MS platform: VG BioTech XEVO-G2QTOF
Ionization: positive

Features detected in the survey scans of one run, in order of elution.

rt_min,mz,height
4.96,479.209,5.9e2
4.96,403.183,5.5e2
4.96,573.149,1.0e3
4.96,497.221,8.9e2
4.96,475.178,8.5e2
4.96,1152.366,7.0e2
4.96,483.197,6.4e2
4.96,1154.364,1.0e3
4.96,449.197,6.7e2
4.96,592.159,6.7e2
4.96,492.177,6.0e2
4.96,440.204,8.6e2
4.96,1254.379,6.2e2
4.96,650.199,5.5e2
4.96,1073.398,5.4e2
4.96,566.176,9.1e2
4.96,530.210,6.5e2
4.97,1252.331,1.7e3
4.97,1172.369,1.6e3
4.97,481.183,1.0e3
4.97,573.141,6.3e2
4.97,549.124,5.5e2
4.97,483.205,6.6e2
4.97,547.226,5.4e2
4.97,475.183,5.4e2
4.97,547.211,9.4e2
4.97,679.254,8.1e2
4.97,459.225,1.2e3
4.97,512.207,6.1e2
4.98,211.170,1.8e3
4.98,417.155,1.3e3
4.98,591.141,7.6e2
4.98,499.202,5.3e2
4.98,1053.363,5.3e2
4.98,613.209,5.1e2
4.98,622.262,1.0e3
4.98,666.198,9.7e2
4.98,481.226,8.0e2
4.98,177.055,6.5e2
4.98,512.198,5.6e2
4.98,1071.398,7.7e2
4.98,493.181,7.3e2
4.98,660.238,5.2e2
4.98,611.160,8.0e2
4.98,497.211,8.0e2
4.98,193.161,6.3e2
4.98,613.195,6.2e2
4.98,411.237,9.6e2
4.99,481.190,1.8e3
4.99,465.191,6.5e2
4.99,463.179,6.1e2
4.99,622.253,1.1e3
4.99,568.212,5.4e2
4.99,345.302,5.4e2
4.99,530.201,7.2e2
4.99,628.174,1.5e3
5.00,648.167,6.7e2
5.00,209.157,6.2e2
5.00,1252.324,1.5e3
5.00,666.189,1.3e3
5.00,499.194,6.0e2
5.00,1053.375,1.1e3
5.00,666.170,5.4e2
5.01,581.205,8.2e2
5.01,1071.385,9.7e2
5.01,1154.349,6.7e2
5.01,493.185,5.7e2
5.02,1071.358,5.2e2
5.02,610.156,1.6e3
5.02,209.154,7.4e2
5.02,417.153,6.4e2
5.02,175.149,5.1e2
5.02,589.141,1.5e3
5.02,777.251,7.6e2
5.02,1053.397,6.3e2
5.02,546.224,8.7e2
5.03,628.169,9.6e2
5.03,163.040,8.1e2
5.03,569.242,6.7e2
5.03,547.205,1.2e3
5.03,648.226,5.8e2
5.03,777.263,6.3e2
5.03,646.274,5.2e2
5.04,498.232,5.9e2
5.04,551.230,8.5e2
5.04,589.128,8.7e2
5.04,435.256,7.3e2
5.04,530.204,5.6e2
5.04,1153.349,1.3e3
5.04,416.356,6.5e2
5.04,610.170,6.2e2
5.05,1171.341,7.4e2
5.05,666.178,9.3e2
5.05,610.151,1.2e3
5.05,1251.337,8.5e2
5.05,628.175,6.0e2
5.06,479.214,8.2e2
5.06,471.275,7.3e2
5.06,453.262,6.4e2
5.06,666.187,9.0e2
5.06,511.178,8.2e2
5.06,618.285,6.0e2
5.06,577.173,1.5e3
5.06,479.206,1.2e3
5.06,618.274,8.0e2
5.06,587.252,7.1e2
5.06,307.262,5.8e2
5.06,243.103,1.0e3
5.06,597.189,6.4e2
5.06,589.132,8.5e2
5.06,630.263,5.9e2
5.06,604.262,1.4e3
5.06,339.253,6.3e2
5.07,1170.339,7.7e2
5.07,596.182,1.8e3
5.07,630.282,9.0e2
5.07,547.198,8.2e2
5.07,637.173,6.0e2
5.07,618.265,5.9e2
5.07,674.226,5.8e2
5.07,539.207,5.6e2
5.07,469.226,5.3e2
5.07,614.209,1.1e3
5.07,1169.364,9.3e2
5.07,1133.351,7.4e2
5.07,632.221,6.7e2
5.08,706.210,6.8e2
5.08,449.110,6.6e2
5.08,590.139,5.2e2
5.08,725.378,1.1e3
5.08,515.230,1.1e3
5.08,604.249,8.1e2
5.08,469.218,5.3e2
5.08,1152.362,8.7e2
5.08,560.268,7.2e2
5.08,542.283,6.2e2
5.09,249.150,7.9e2
5.09,1231.305,5.8e2
5.09,630.263,9.3e2
5.09,579.184,6.7e2
5.09,560.275,6.0e2
5.09,614.200,1.5e3
5.09,725.371,1.4e3
5.09,479.213,7.0e2
5.09,648.284,6.7e2
5.09,1135.341,6.3e2
5.09,590.126,5.5e2
5.09,467.242,1.4e3
5.09,486.258,9.9e2
5.09,591.142,7.0e2
5.09,475.338,6.1e2
5.10,1134.334,1.4e3
5.10,596.190,9.9e2
5.10,579.200,7.3e2
5.10,1258.380,5.9e2
5.10,690.236,5.8e2
5.10,1121.372,9.2e2
5.10,650.175,1.2e3
5.10,1133.311,1.1e3
5.10,417.153,8.5e2
5.10,663.117,7.3e2
5.10,539.213,7.2e2
5.10,467.254,7.1e2
5.10,473.168,6.2e2
5.11,630.264,6.9e2
5.11,475.340,7.1e2
5.11,1117.354,5.4e2
5.11,1151.334,5.3e2
5.11,483.198,6.2e2
5.11,1259.366,9.1e2
5.11,512.192,8.9e2
5.11,1140.383,6.6e2
5.11,493.165,6.3e2
5.11,209.157,5.7e2
5.11,1259.394,5.4e2
5.12,1238.345,9.9e2
5.12,475.348,7.9e2
5.12,1244.402,5.4e2
5.12,610.159,5.1e2
5.12,1116.327,1.8e3
5.12,635.227,1.3e3
5.12,550.199,8.3e2
5.12,457.331,6.5e2
5.12,581.224,5.8e2
5.12,595.192,1.1e3
5.12,463.177,1.7e3
5.12,635.214,1.2e3
5.12,550.216,8.4e2
5.12,1089.374,6.7e2
5.12,1238.328,5.4e2
5.12,626.152,5.3e2
5.13,333.097,5.8e2
5.13,591.141,9.3e2
5.13,623.155,8.3e2
5.13,1133.359,6.3e2
5.13,626.265,7.3e2
5.13,581.199,7.3e2
5.14,642.188,1.5e3
5.14,1212.419,7.6e2
5.14,598.224,5.2e2
5.14,1116.308,1.4e3
5.14,307.261,6.6e2
5.14,417.159,5.7e2
5.14,550.207,8.7e2
5.14,1089.384,8.5e2
5.14,483.190,6.7e2
5.14,1259.383,6.3e2
5.14,625.152,1.0e3
5.14,581.209,9.6e2
5.14,635.222,8.1e2
5.14,493.171,6.7e2
5.15,551.215,5.2e2
5.15,1115.306,1.4e3
5.15,362.094,9.8e2
5.15,1115.352,8.8e2
5.15,493.186,7.9e2
5.15,1256.332,1.1e3
5.15,527.204,8.3e2
5.16,565.211,1.4e3
5.16,650.183,8.8e2
5.16,611.188,7.2e2
5.16,550.208,6.1e2
5.16,537.217,1.6e3
5.16,626.268,1.1e3
5.16,1258.401,6.2e2
5.16,537.204,1.0e3
5.16,307.266,6.5e2
5.16,626.252,5.9e2
5.17,625.166,6.6e2
5.17,1119.364,7.4e2
5.17,538.216,6.4e2
5.17,525.183,6.2e2
5.17,1133.338,6.2e2
5.17,618.273,5.7e2
5.17,1019.371,1.0e3
5.17,642.177,9.6e2
5.17,451.214,6.9e2
5.18,623.144,1.4e3
5.18,1116.330,1.1e3
5.18,663.115,8.3e2
5.18,314.141,8.2e2
5.18,1119.384,6.2e2
5.18,724.353,9.5e2
5.18,708.236,7.8e2
5.18,670.217,5.7e2
5.18,690.219,7.0e2
5.18,1120.354,5.4e2
5.19,642.185,1.7e3
5.19,612.191,8.7e2
5.19,634.215,8.3e2
5.19,1133.326,8.1e2
5.19,495.205,6.7e2
5.19,725.365,8.4e2
5.19,634.232,5.8e2
5.19,439.286,1.3e3
5.19,1135.342,6.4e2
5.19,530.218,6.1e2
5.19,1119.346,8.3e2
5.20,451.223,5.5e2
5.20,554.236,5.2e2
5.20,1019.359,1.5e3
5.20,705.359,5.4e2
5.22,527.197,5.2e2
5.22,323.258,5.2e2
5.22,531.228,5.1e2
5.23,563.189,6.4e2
5.23,1117.313,7.3e2
5.23,1019.346,5.8e2
5.23,595.191,1.0e3
5.23,323.263,5.7e2
5.23,663.132,5.2e2
5.23,1155.378,1.1e3
5.23,484.205,9.9e2
5.23,598.199,6.5e2
5.23,648.198,6.3e2
5.24,1117.336,1.6e3
5.24,547.216,1.2e3
5.24,646.266,8.4e2
5.24,613.273,5.2e2
5.24,1117.352,1.1e3
5.24,761.260,1.0e3
5.25,1217.321,1.4e3
5.25,527.193,7.2e2
5.25,646.275,6.5e2
5.25,573.146,9.0e2
5.25,495.196,8.6e2
5.25,691.225,1.6e3
5.25,449.192,5.9e2
5.25,691.238,1.3e3
5.25,466.194,1.2e3
5.25,761.248,7.9e2
5.26,1217.338,1.7e3
5.26,475.178,8.4e2
5.26,1120.340,5.3e2
5.26,467.172,1.1e3
5.26,513.207,1.0e3
5.26,761.260,1.4e3
5.26,491.177,9.3e2
5.26,632.183,6.4e2
5.26,484.210,1.4e3
5.26,576.300,8.8e2
5.26,1155.368,6.6e2
5.26,634.305,6.1e2
5.26,1140.346,6.0e2
5.26,1039.400,6.0e2
5.27,1140.371,9.9e2
5.27,475.173,8.5e2
5.27,1219.320,6.5e2
5.27,594.159,1.6e3
5.27,618.309,7.0e2
5.27,449.196,6.8e2
5.27,279.649,5.8e2
5.27,363.114,5.4e2
5.27,692.231,9.3e2
5.28,650.185,1.1e3
5.28,1119.377,9.2e2
5.28,637.327,1.4e3
5.28,573.145,1.0e3
5.28,449.201,9.5e2
5.28,1218.320,1.2e3
5.28,662.225,8.6e2
5.28,618.310,6.4e2
5.28,612.172,6.3e2
5.28,527.198,7.7e2
5.28,1039.389,7.5e2
5.29,1217.313,1.4e3
5.29,467.246,5.7e2
5.29,583.223,9.8e2
5.29,692.238,9.4e2
5.29,510.175,7.2e2
5.29,573.140,6.1e2
5.29,1219.336,5.2e2
5.29,466.188,9.4e2
5.29,537.214,6.2e2
5.29,662.233,8.9e2
5.30,453.261,5.3e2
5.30,449.110,5.3e2
5.30,1120.379,8.6e2
5.30,627.283,5.3e2
5.30,616.295,8.6e2
5.30,652.197,6.2e2
5.30,660.247,5.7e2
5.30,1121.365,6.4e2
5.30,439.248,5.5e2
5.31,644.210,5.8e2
5.31,491.182,6.3e2
5.31,583.227,6.4e2
5.32,1022.398,9.9e2
5.32,565.220,8.9e2
5.32,1139.361,6.1e2
5.32,533.259,1.6e3
5.32,552.233,1.4e3
5.32,491.173,1.1e3
5.32,479.200,5.5e2
5.33,428.188,6.4e2
5.33,307.172,6.8e2
5.33,615.204,6.5e2
5.33,431.226,5.2e2
5.33,674.233,7.4e2
5.33,1138.383,5.8e2
5.34,543.186,6.9e2
5.34,648.284,5.9e2
5.34,577.179,1.1e3
5.34,576.298,5.7e2
5.34,738.331,5.4e2
5.34,674.213,1.0e3
5.34,1021.377,5.5e2
5.34,503.225,5.2e2
5.34,498.224,7.7e2
5.35,738.344,8.4e2
5.35,276.624,7.4e2
5.35,533.236,6.4e2
5.35,428.192,8.9e2
5.35,307.171,8.8e2
5.35,647.271,5.2e2
5.35,615.214,6.6e2
5.35,125.061,6.9e2
5.35,651.187,6.7e2
5.35,615.187,5.4e2
5.35,499.228,6.3e2
5.35,543.194,9.0e2
5.35,516.232,8.0e2
5.35,479.210,6.8e2
5.36,465.232,9.8e2
5.36,495.194,6.7e2
5.36,673.223,1.5e3
5.36,515.222,1.5e3
5.36,725.375,9.7e2
5.36,615.200,7.0e2
5.36,499.236,6.7e2
5.36,454.268,5.7e2
5.36,441.303,6.9e2
5.36,1135.361,8.0e2
5.36,639.200,6.7e2
5.36,428.194,5.2e2
5.37,512.190,1.0e3
5.37,491.173,7.9e2
5.37,543.184,7.1e2
5.37,552.253,7.0e2
5.37,465.217,7.5e2
